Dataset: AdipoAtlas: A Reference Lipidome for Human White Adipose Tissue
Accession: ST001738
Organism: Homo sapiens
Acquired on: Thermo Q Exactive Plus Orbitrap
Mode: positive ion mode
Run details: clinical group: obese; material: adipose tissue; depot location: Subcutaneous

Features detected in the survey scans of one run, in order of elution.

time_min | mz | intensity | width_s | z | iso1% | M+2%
33.92 | 158.027 | 2.8e7 | 2 | - | - | -
33.93 | 214.095 | 2.6e6 | 20 | - | - | -
33.95 | 158.027 | 2.9e7 | 9 | - | - | -
33.96 | 100.076 | 4.8e6 | 6 | - | - | -
33.96 | 103.956 | 3.7e6 | 5 | - | - | -
33.96 | 214.085 | 2.3e6 | 20 | - | - | -
33.96 | 177.055 | 2.1e6 | 4 | - | - | -
33.97 | 141.001 | 9.1e6 | 12 | - | - | -
33.99 | 226.952 | 4.5e6 | 5 | - | - | -
34.00 | 149.023 | 3.6e6 | 6 | - | - | -
34.03 | 159.011 | 2.5e6 | 4 | - | - | -
34.05 | 144.982 | 1.4e7 | 15 | - | - | -
34.05 | 145.017 | 2.1e6 | 28 | - | - | -
34.06 | 149.023 | 3.4e6 | 10 | - | - | -
34.10 | 103.956 | 3.4e6 | 2 | - | - | -
34.11 | 158.027 | 2.9e7 | 8 | - | - | -
34.15 | 198.185 | 1.7e7 | 53 | - | - | -
34.15 | 100.076 | 4.7e6 | 16 | - | - | -
34.15 | 226.952 | 4.5e6 | 6 | - | - | -
34.15 | 103.956 | 3.5e6 | 7 | - | - | -
34.17 | 164.013 | 2.1e6 | 47 | - | - | -
34.21 | 212.074 | 2.5e6 | 51 | - | - | -
34.21 | 177.055 | 2.1e6 | 15 | - | - | -
34.22 | 214.085 | 2.4e6 | 17 | - | - | -
34.23 | 158.027 | 2.9e7 | 7 | - | - | -
34.23 | 141.001 | 9.2e6 | 13 | - | - | -
34.23 | 149.024 | 3.3e6 | 11 | - | - | -
34.26 | 226.952 | 4.6e6 | 10 | - | - | -
34.26 | 177.055 | 2.1e6 | 5 | - | - | -
34.28 | 144.982 | 1.4e7 | 18 | - | - | -
34.29 | 100.076 | 4.5e6 | 3 | - | - | -
34.29 | 159.031 | 2.1e6 | 16 | - | - | -
34.30 | 141.001 | 9.1e6 | 6 | - | - | -
34.30 | 103.956 | 3.6e6 | 5 | - | - | -
34.32 | 214.095 | 2.5e6 | 17 | - | - | -
34.35 | 199.189 | 2.5e6 | 436 | 1 | 6 | -
34.37 | 214.084 | 2.5e6 | 9 | - | - | -
34.38 | 103.956 | 3.8e6 | 6 | - | - | -
34.39 | 141.001 | 8.9e6 | 6 | - | - | -
34.41 | 149.023 | 3.2e6 | 4 | - | - | -
34.41 | 177.055 | 2.1e6 | 10 | - | - | -
34.42 | 159.011 | 2.7e6 | 24 | - | - | -
34.45 | 141.001 | 8.7e6 | 2 | - | - | -
34.45 | 214.095 | 2.3e6 | 12 | 1 | 10 | -
34.46 | 100.076 | 4.7e6 | 8 | - | - | -
34.47 | 159.011 | 2.3e6 | 4 | - | - | -
34.49 | 158.027 | 2.9e7 | 6 | 1 | 7 | -
34.51 | 214.085 | 2.6e6 | 15 | - | - | -
34.53 | 226.952 | 4.5e6 | 46 | - | - | -
34.54 | 214.085 | 2.1e6 | 8 | - | - | -
34.55 | 177.055 | 2.2e6 | 11 | - | - | -
34.58 | 103.956 | 3.5e6 | 3 | - | - | -
34.59 | 214.095 | 2.5e6 | 9 | 1 | 10 | 6
34.60 | 158.027 | 3.0e7 | 15 | - | - | -
34.60 | 149.023 | 3.5e6 | 12 | - | - | -
34.61 | 100.076 | 4.6e6 | 8 | - | - | -
34.63 | 159.011 | 2.6e6 | 12 | - | - | -
34.64 | 103.956 | 3.4e6 | 6 | - | - | -
34.66 | 149.023 | 3.2e6 | 4 | - | - | -
34.68 | 103.956 | 3.6e6 | 4 | - | - | -
34.68 | 214.095 | 2.6e6 | 3 | - | - | -
34.68 | 159.031 | 2.0e6 | 4 | - | - | -
34.72 | 144.982 | 1.5e7 | 16 | - | - | -
34.72 | 149.023 | 3.2e6 | 5 | - | - | -
34.72 | 212.074 | 2.4e6 | 10 | - | - | -
34.73 | 177.055 | 2.1e6 | 7 | - | - | -
34.74 | 214.084 | 2.7e6 | 19 | - | - | -
34.77 | 144.982 | 1.4e7 | 5 | - | - | -
34.79 | 103.956 | 3.4e6 | 6 | - | - | -
34.80 | 141.001 | 9.1e6 | 19 | - | - | -
34.80 | 159.030 | 2.0e6 | 3 | - | - | -
34.81 | 100.076 | 4.5e6 | 5 | - | - | -
34.82 | 102.128 | 1.1e8 | 2 | - | - | -
34.82 | 164.013 | 2.1e6 | 20 | - | - | -
34.83 | 177.055 | 2.1e6 | 4 | - | - | -
34.90 | 144.982 | 1.5e7 | 13 | - | - | -
34.90 | 149.023 | 3.2e6 | 10 | - | - | -
34.91 | 103.956 | 3.6e6 | 12 | - | - | -
34.91 | 214.084 | 2.5e6 | 17 | - | - | -
34.93 | 141.001 | 8.8e6 | 3 | - | - | -
34.93 | 177.055 | 2.2e6 | 10 | - | - | -
34.96 | 100.076 | 5.1e6 | 8 | - | - | -
34.99 | 158.027 | 2.9e7 | 9 | - | - | -
35.03 | 158.027 | 2.9e7 | 3 | 1 | 7 | -
35.04 | 141.001 | 9.3e6 | 15 | - | - | -
35.04 | 100.076 | 4.3e6 | 3 | - | - | -
35.04 | 149.023 | 3.3e6 | 6 | - | - | -
35.06 | 149.023 | 3.2e6 | 2 | - | - | -
35.09 | 158.027 | 2.9e7 | 10 | - | - | -
35.10 | 100.076 | 4.5e6 | 4 | - | - | -
35.10 | 214.084 | 2.7e6 | 11 | - | - | -
35.11 | 158.027 | 2.8e7 | 3 | - | - | -
35.15 | 100.076 | 4.1e6 | 2 | - | - | -
35.17 | 149.023 | 3.3e6 | 9 | - | - | -
35.18 | 164.013 | 2.0e6 | 20 | - | - | -
35.19 | 100.076 | 4.6e6 | 4 | - | - | -
35.19 | 215.089 | 3.1e6 | 1230 | - | - | -
35.22 | 103.956 | 3.9e6 | 6 | - | - | -
35.25 | 214.085 | 2.8e6 | 20 | - | - | -
35.28 | 144.982 | 1.4e7 | 3 | - | - | -
35.28 | 177.055 | 2.3e6 | 21 | - | - | -
35.29 | 149.024 | 3.5e6 | 6 | - | - | -
35.30 | 159.031 | 2.0e6 | 12 | - | - | -
35.31 | 100.076 | 4.9e6 | 12 | - | - | -
35.32 | 226.952 | 4.5e6 | 33 | - | - | -
35.33 | 144.982 | 1.5e7 | 6 | - | - | -
35.34 | 199.189 | 2.2e6 | 4 | 1 | 8 | -
35.35 | 149.023 | 3.5e6 | 4 | - | - | -
35.36 | 141.001 | 8.6e6 | 6 | - | - | -
35.38 | 177.055 | 2.1e6 | 9 | - | - | -
35.39 | 214.085 | 2.6e6 | 9 | - | - | -
35.40 | 158.027 | 3.0e7 | 3 | - | - | -
35.40 | 214.085 | 3.0e6 | 9 | - | - | -
35.40 | 212.074 | 2.5e6 | 35 | - | - | -
35.42 | 103.956 | 3.8e6 | 7 | 1 | 3 | -
35.44 | 144.982 | 1.5e7 | 17 | 1 | 5 | -
35.44 | 149.024 | 3.4e6 | 4 | - | - | -
35.44 | 212.074 | 2.4e6 | 21 | - | - | -
35.44 | 158.027 | 3.1e7 | 11 | 1 | 7 | -
35.44 | 141.001 | 9.5e6 | 5 | - | - | -
35.44 | 214.095 | 3.1e6 | 46 | - | - | -
35.46 | 100.076 | 4.8e6 | 4 | - | - | -
35.49 | 103.956 | 3.7e6 | 5 | - | - | -
35.49 | 159.031 | 2.2e6 | 9 | - | - | -
35.50 | 103.132 | 8.8e6 | 8 | - | - | -
35.50 | 100.076 | 4.5e6 | 4 | - | - | -
35.53 | 177.055 | 2.3e6 | 15 | - | - | -
35.55 | 198.185 | 1.7e7 | 82 | - | - | -
35.55 | 159.011 | 2.8e6 | 17 | - | - | -
35.55 | 164.013 | 2.1e6 | 44 | - | - | -
35.57 | 214.095 | 2.6e6 | 9 | 1 | 9 | -
35.59 | 141.001 | 9.3e6 | 10 | - | - | -
35.59 | 214.085 | 2.2e6 | 10 | - | - | -
35.63 | 214.085 | 2.3e6 | 12 | - | - | -
35.65 | 103.956 | 4.0e6 | 17 | - | - | -
35.65 | 159.030 | 2.0e6 | 12 | - | - | -
35.69 | 158.027 | 3.0e7 | 12 | - | - | -
35.69 | 214.085 | 2.2e6 | 9 | - | - | -
35.72 | 149.023 | 3.6e6 | 20 | - | - | -
35.73 | 144.982 | 1.5e7 | 12 | - | - | -
35.76 | 214.095 | 2.7e6 | 20 | - | - | -
35.78 | 100.076 | 4.6e6 | 9 | - | - | -
35.78 | 159.011 | 2.8e6 | 19 | - | - | -
35.79 | 226.952 | 4.3e6 | 12 | - | - | -
35.79 | 149.023 | 3.2e6 | 2 | - | - | -
35.79 | 145.017 | 2.2e6 | 88 | - | - | -
35.82 | 103.956 | 3.8e6 | 4 | - | - | -
35.84 | 100.076 | 4.3e6 | 4 | - | - | -
35.84 | 149.023 | 3.3e6 | 6 | - | - | -
35.85 | 214.084 | 2.1e6 | 9 | - | - | -
35.87 | 144.982 | 1.6e7 | 6 | - | - | -
35.90 | 103.956 | 3.8e6 | 4 | - | - | -
35.92 | 158.027 | 2.9e7 | 16 | 1 | 7 | -
35.95 | 105.954 | 1.9e6 | 13 | - | - | -
35.95 | 177.055 | 2.2e6 | 23 | - | - | -
35.98 | 100.076 | 4.2e6 | 4 | - | - | -
35.98 | 103.956 | 3.8e6 | 6 | - | - | -
36.00 | 159.011 | 2.6e6 | 18 | - | - | -
36.00 | 212.074 | 2.3e6 | 5 | - | - | -
36.01 | 214.095 | 2.6e6 | 8 | - | - | -
36.02 | 100.076 | 4.6e6 | 3 | - | - | -
36.02 | 214.085 | 2.6e6 | 16 | - | - | -
36.03 | 198.185 | 1.7e7 | 96 | - | - | -
36.04 | 144.982 | 1.6e7 | 3 | - | - | -
36.04 | 149.023 | 3.3e6 | 13 | - | - | -
36.06 | 103.956 | 4.0e6 | 6 | 1 | 3 | -
36.08 | 102.128 | 1.1e8 | 2 | - | - | -
36.08 | 144.982 | 1.5e7 | 3 | - | - | -
36.09 | 226.952 | 4.6e6 | 21 | - | - | -
36.11 | 100.076 | 4.5e6 | 4 | - | - | -
36.13 | 214.095 | 2.5e6 | 10 | 1 | 10 | -
36.15 | 100.076 | 4.7e6 | 7 | - | - | -
36.17 | 103.956 | 3.7e6 | 7 | - | - | -
36.17 | 214.085 | 2.6e6 | 19 | - | - | -
36.22 | 149.023 | 3.3e6 | 8 | - | - | -
36.22 | 212.074 | 2.5e6 | 31 | - | - | -
36.24 | 141.001 | 8.6e6 | 8 | - | - | -
36.25 | 158.027 | 3.0e7 | 7 | - | - | -
36.25 | 214.095 | 2.4e6 | 5 | - | - | -
36.26 | 100.076 | 4.5e6 | 4 | - | - | -
36.27 | 103.956 | 4.0e6 | 7 | - | - | -
36.28 | 149.023 | 3.2e6 | 4 | - | - | -
36.33 | 158.027 | 2.9e7 | 5 | - | - | -
36.33 | 141.001 | 8.8e6 | 3 | - | - | -
36.33 | 214.095 | 2.6e6 | 17 | 1 | 10 | -
36.34 | 149.023 | 3.1e6 | 3 | - | - | -
36.36 | 103.956 | 4.1e6 | 3 | - | - | -
36.39 | 141.001 | 8.5e6 | 3 | - | - | -
36.39 | 103.956 | 3.9e6 | 4 | - | - | -
36.39 | 149.023 | 3.4e6 | 6 | - | - | -
36.41 | 226.952 | 4.4e6 | 20 | - | - | -
36.41 | 145.017 | 2.2e6 | 57 | - | - | -
36.42 | 159.011 | 3.0e6 | 26 | - | - | -
36.43 | 177.055 | 2.2e6 | 13 | - | - | -
36.45 | 158.027 | 3.0e7 | 10 | - | - | -
36.46 | 141.001 | 9.2e6 | 5 | - | - | -
36.46 | 214.085 | 2.6e6 | 16 | - | - | -
36.46 | 144.982 | 1.5e7 | 3 | - | - | -
36.49 | 177.055 | 2.0e6 | 3 | - | - | -
36.50 | 149.023 | 3.3e6 | 10 | - | - | -
36.52 | 141.001 | 9.1e6 | 6 | - | - | -
36.53 | 100.076 | 4.6e6 | 5 | - | - | -
36.55 | 103.956 | 4.0e6 | 5 | - | - | -
36.56 | 214.095 | 2.6e6 | 5 | 1 | 9 | -
36.57 | 212.074 | 2.4e6 | 28 | - | - | -
36.58 | 144.982 | 1.6e7 | 8 | - | - | -
36.59 | 158.027 | 2.9e7 | 5 | - | - | -
36.62 | 100.076 | 4.9e6 | 11 | - | - | -
36.65 | 103.956 | 4.6e6 | 9 | - | - | -
36.65 | 149.023 | 3.4e6 | 5 | - | - | -
36.66 | 158.027 | 3.1e7 | 10 | 1 | 7 | 5
36.67 | 144.982 | 1.7e7 | 3 | - | - | -
36.68 | 103.132 | 8.6e6 | 12 | - | - | -
36.68 | 214.095 | 2.5e6 | 15 | - | - | -
36.71 | 146.980 | 7.7e6 | 167 | - | - | -
36.72 | 226.952 | 4.4e6 | 16 | - | - | -
36.72 | 214.085 | 2.5e6 | 21 | - | - | -
36.72 | 177.055 | 2.2e6 | 12 | - | - | -
36.75 | 149.023 | 3.1e6 | 6 | - | - | -
36.77 | 177.055 | 2.0e6 | 4 | - | - | -
36.80 | 144.982 | 1.7e7 | 11 | - | - | -
36.80 | 146.980 | 7.7e6 | 25 | - | - | -
36.82 | 149.023 | 3.2e6 | 2 | - | - | -
36.84 | 103.956 | 4.0e6 | 5 | - | - | -
36.86 | 100.076 | 4.5e6 | 6 | - | - | -
36.88 | 141.000 | 8.6e6 | 12 | - | - | -
36.88 | 214.085 | 2.1e6 | 7 | - | - | -
36.89 | 158.027 | 3.0e7 | 8 | - | - | -
36.89 | 149.023 | 3.2e6 | 2 | - | - | -
36.90 | 103.956 | 4.3e6 | 7 | - | - | -
36.92 | 158.027 | 2.9e7 | 9 | - | - | -
36.93 | 214.095 | 2.4e6 | 16 | - | - | -
36.94 | 100.076 | 4.5e6 | 11 | - | - | -
36.96 | 159.011 | 2.6e6 | 19 | - | - | -
36.97 | 177.055 | 2.1e6 | 11 | - | - | -
36.98 | 214.084 | 2.2e6 | 10 | - | - | -
37.02 | 177.055 | 2.1e6 | 3 | - | - | -
37.03 | 149.023 | 3.2e6 | 13 | - | - | -
37.03 | 159.011 | 2.7e6 | 9 | - | - | -
37.04 | 212.074 | 2.5e6 | 33 | - | - | -
37.04 | 141.001 | 9.0e6 | 4 | - | - | -
37.06 | 177.055 | 2.2e6 | 6 | - | - | -
37.09 | 158.027 | 3.0e7 | 7 | 1 | 7 | 5
37.09 | 231.116 | 1.0e7 | 762 | - | - | -
37.10 | 103.956 | 4.6e6 | 15 | - | - | -
37.12 | 144.982 | 1.6e7 | 12 | - | - | -
37.12 | 214.085 | 2.9e6 | 6 | - | - | -
37.12 | 105.954 | 2.0e6 | 22 | - | - | -
37.15 | 100.076 | 4.6e6 | 6 | - | - | -
37.18 | 149.023 | 3.4e6 | 10 | - | - | -
37.19 | 177.055 | 2.2e6 | 11 | - | - | -
37.20 | 146.980 | 7.5e6 | 5 | - | - | -
37.23 | 214.095 | 2.2e6 | 13 | - | - | -
37.26 | 214.085 | 2.5e6 | 27 | - | - | -
37.27 | 149.023 | 3.4e6 | 4 | - | - | -
37.29 | 158.027 | 2.9e7 | 5 | - | - | -
37.29 | 105.954 | 2.1e6 | 9 | - | - | -
37.32 | 144.982 | 1.7e7 | 5 | - | - | -
37.32 | 105.954 | 2.0e6 | 11 | - | - | -
37.35 | 100.076 | 4.4e6 | 2 | - | - | -
37.38 | 100.076 | 4.3e6 | 3 | - | - | -
37.40 | 158.027 | 2.8e7 | 6 | - | - | -
37.40 | 103.956 | 4.3e6 | 7 | - | - | -
37.42 | 177.055 | 2.2e6 | 8 | - | - | -
37.43 | 214.095 | 2.5e6 | 12 | - | - | -
37.44 | 100.076 | 4.9e6 | 4 | - | - | -
37.44 | 226.952 | 4.4e6 | 38 | - | - | -
37.47 | 177.055 | 2.1e6 | 2 | - | - | -
37.48 | 100.076 | 4.6e6 | 6 | - | - | -
37.49 | 144.982 | 1.5e7 | 2 | - | - | -
37.49 | 214.085 | 2.5e6 | 11 | - | - | -
37.51 | 144.982 | 1.7e7 | 4 | - | - | -
37.51 | 146.980 | 8.2e6 | 52 | - | - | -
37.51 | 103.956 | 4.1e6 | 2 | - | - | -
37.55 | 158.027 | 2.9e7 | 6 | - | - | -
37.55 | 141.001 | 9.1e6 | 25 | - | - | -
37.56 | 149.023 | 3.4e6 | 4 | - | - | -
37.57 | 214.085 | 2.3e6 | 12 | - | - | -
37.58 | 100.076 | 4.7e6 | 4 | - | - | -
37.60 | 144.982 | 1.7e7 | 15 | - | - | -
37.60 | 214.095 | 2.5e6 | 8 | - | - | -
37.65 | 158.027 | 2.8e7 | 6 | - | - | -
37.66 | 214.095 | 2.2e6 | 7 | - | - | -
37.69 | 177.055 | 2.1e6 | 16 | - | - | -
37.70 | 158.027 | 2.9e7 | 5 | - | - | -
37.70 | 141.001 | 8.6e6 | 4 | - | - | -
37.72 | 100.076 | 4.6e6 | 5 | - | - | -
37.72 | 103.956 | 3.9e6 | 4 | - | - | -
37.73 | 159.011 | 2.8e6 | 64 | - | - | -
37.76 | 149.023 | 3.3e6 | 4 | - | - | -
37.77 | 103.956 | 4.2e6 | 5 | - | - | -
37.79 | 159.030 | 2.0e6 | 13 | 1 | 12 | 7
37.80 | 105.954 | 2.1e6 | 9 | - | - | -
37.80 | 198.185 | 1.7e7 | 31 | - | - | -
37.82 | 158.027 | 3.0e7 | 7 | - | - | -
37.82 | 141.001 | 9.3e6 | 8 | - | - | -
37.82 | 214.095 | 2.6e6 | 25 | - | - | -
37.83 | 103.956 | 4.6e6 | 4 | - | - | -
37.83 | 199.189 | 2.5e6 | 165 | 1 | 6 | -
37.84 | 149.023 | 3.3e6 | 8 | - | - | -
37.86 | 100.076 | 4.5e6 | 7 | - | - | -
37.89 | 100.076 | 4.5e6 | 3 | - | - | -
37.93 | 100.076 | 4.5e6 | 4 | - | - | -
37.93 | 149.023 | 3.4e6 | 6 | - | - | -
37.94 | 141.001 | 8.8e6 | 6 | - | - | -
37.96 | 103.956 | 4.3e6 | 6 | - | - | -
37.96 | 177.055 | 2.2e6 | 15 | - | - | -
37.98 | 214.084 | 2.5e6 | 15 | - | - | -
37.99 | 145.017 | 2.5e6 | 98 | - | - | -
38.00 | 214.085 | 2.3e6 | 10 | - | - | -
38.01 | 159.031 | 2.0e6 | 10 | - | - | -
38.04 | 144.982 | 1.7e7 | 15 | - | - | -
38.04 | 105.954 | 2.2e6 | 22 | - | - | -
38.05 | 158.027 | 2.8e7 | 3 | - | - | -
38.05 | 198.185 | 1.7e7 | 51 | - | - | -
38.05 | 141.001 | 8.9e6 | 8 | - | - | -
38.05 | 226.952 | 4.6e6 | 53 | - | - | -
38.06 | 100.076 | 4.6e6 | 9 | - | - | -
38.07 | 103.956 | 4.0e6 | 3 | - | - | -
38.09 | 158.027 | 2.9e7 | 9 | - | - | -
38.09 | 149.023 | 3.2e6 | 7 | - | - | -
38.10 | 214.085 | 2.6e6 | 11 | - | - | -
38.10 | 177.055 | 2.2e6 | 18 | - | - | -
38.12 | 212.074 | 2.3e6 | 5 | - | - | -
38.13 | 149.024 | 3.3e6 | 4 | - | - | -
38.14 | 141.001 | 8.5e6 | 4 | - | - | -
38.14 | 214.095 | 2.4e6 | 4 | - | - | -
38.18 | 103.132 | 8.0e6 | 3 | - | - | -
38.18 | 100.076 | 4.6e6 | 7 | - | - | -
38.21 | 141.001 | 8.8e6 | 10 | 1 | 7 | 1
38.21 | 214.085 | 2.7e6 | 11 | - | - | -
38.23 | 158.027 | 2.8e7 | 5 | 1 | 7 | -
38.23 | 103.956 | 4.6e6 | 9 | - | - | -
38.23 | 149.023 | 3.3e6 | 9 | - | - | -
38.23 | 214.095 | 2.3e6 | 13 | - | - | -
38.24 | 144.982 | 1.8e7 | 11 | - | - | -
38.30 | 144.982 | 1.6e7 | 3 | - | - | -
38.30 | 103.956 | 4.1e6 | 3 | - | - | -
38.31 | 214.085 | 2.3e6 | 12 | - | - | -
38.38 | 214.085 | 2.4e6 | 16 | - | - | -
38.39 | 100.076 | 5.0e6 | 4 | - | - | -
38.41 | 105.954 | 2.0e6 | 2 | - | - | -
38.42 | 158.027 | 2.7e7 | 2 | - | - | -
38.42 | 103.956 | 4.6e6 | 6 | - | - | -
38.43 | 144.982 | 1.9e7 | 17 | - | - | -
38.43 | 149.024 | 3.3e6 | 7 | - | - | -
38.44 | 164.013 | 2.7e6 | 147 | - | - | -
38.44 | 100.076 | 4.4e6 | 5 | - | - | -
38.46 | 141.001 | 8.8e6 | 6 | - | - | -
38.47 | 214.095 | 2.5e6 | 9 | - | - | -
38.50 | 141.001 | 8.6e6 | 6 | - | - | -
38.50 | 214.085 | 2.8e6 | 25 | - | - | -
38.53 | 103.956 | 4.6e6 | 8 | - | - | -
38.53 | 105.954 | 2.1e6 | 8 | - | - | -
38.56 | 100.076 | 4.7e6 | 6 | - | - | -
38.58 | 214.095 | 2.5e6 | 9 | - | - | -
38.58 | 105.954 | 2.1e6 | 10 | - | - | -
38.62 | 226.952 | 4.3e6 | 40 | - | - | -
38.62 | 149.024 | 3.4e6 | 12 | - | - | -
38.63 | 100.076 | 4.6e6 | 3 | - | - | -
38.63 | 103.956 | 4.4e6 | 3 | - | - | -
38.63 | 177.055 | 2.0e6 | 4 | - | - | -
38.65 | 158.027 | 3.0e7 | 9 | - | - | -
38.67 | 100.076 | 4.4e6 | 3 | - | - | -
38.68 | 103.956 | 4.5e6 | 3 | - | - | -
38.69 | 103.132 | 8.7e6 | 6 | - | - | -
38.69 | 199.189 | 2.5e6 | 15 | - | - | -
38.70 | 158.027 | 2.9e7 | 6 | - | - | -
38.70 | 141.001 | 9.0e6 | 13 | - | - | -
38.72 | 100.076 | 5.0e6 | 3 | - | - | -
38.72 | 214.095 | 2.7e6 | 14 | - | - | -
38.74 | 144.982 | 1.8e7 | 11 | - | - | -
38.74 | 177.055 | 2.3e6 | 9 | - | - | -
38.76 | 146.980 | 8.9e6 | 53 | - | - | -
38.76 | 103.956 | 4.5e6 | 9 | - | - | -
38.77 | 149.024 | 3.2e6 | 5 | - | - | -
38.77 | 159.031 | 2.0e6 | 10 | - | - | -
38.82 | 141.001 | 8.7e6 | 7 | - | - | -
38.82 | 212.074 | 2.5e6 | 21 | - | - | -
38.83 | 214.084 | 2.5e6 | 6 | - | - | -
38.84 | 144.982 | 1.8e7 | 3 | - | - | -
38.84 | 159.031 | 2.1e6 | 8 | - | - | -
38.86 | 164.013 | 2.5e6 | 25 | - | - | -
38.87 | 149.024 | 3.3e6 | 3 | - | - | -
38.88 | 103.956 | 4.0e6 | 3 | - | - | -
38.89 | 198.185 | 1.7e7 | 9 | - | - | -
38.92 | 177.055 | 2.3e6 | 13 | - | - | -
38.93 | 149.024 | 3.4e6 | 4 | - | - | -
38.94 | 158.027 | 2.9e7 | 16 | 1 | 7 | -
38.94 | 103.956 | 4.6e6 | 6 | - | - | -
38.95 | 214.085 | 2.6e6 | 11 | - | - | -
38.98 | 199.189 | 2.4e6 | 12 | - | - | -
39.00 | 100.076 | 5.0e6 | 3 | - | - | -
39.00 | 149.024 | 3.4e6 | 9 | - | - | -
39.00 | 214.085 | 2.4e6 | 22 | - | - | -
39.02 | 164.013 | 2.5e6 | 5 | - | - | -
39.02 | 145.017 | 2.3e6 | 27 | - | - | -
39.02 | 198.185 | 1.8e7 | 199 | - | - | -
39.05 | 141.001 | 8.9e6 | 10 | - | - | -
39.05 | 214.095 | 2.8e6 | 35 | 1 | 9 | 5
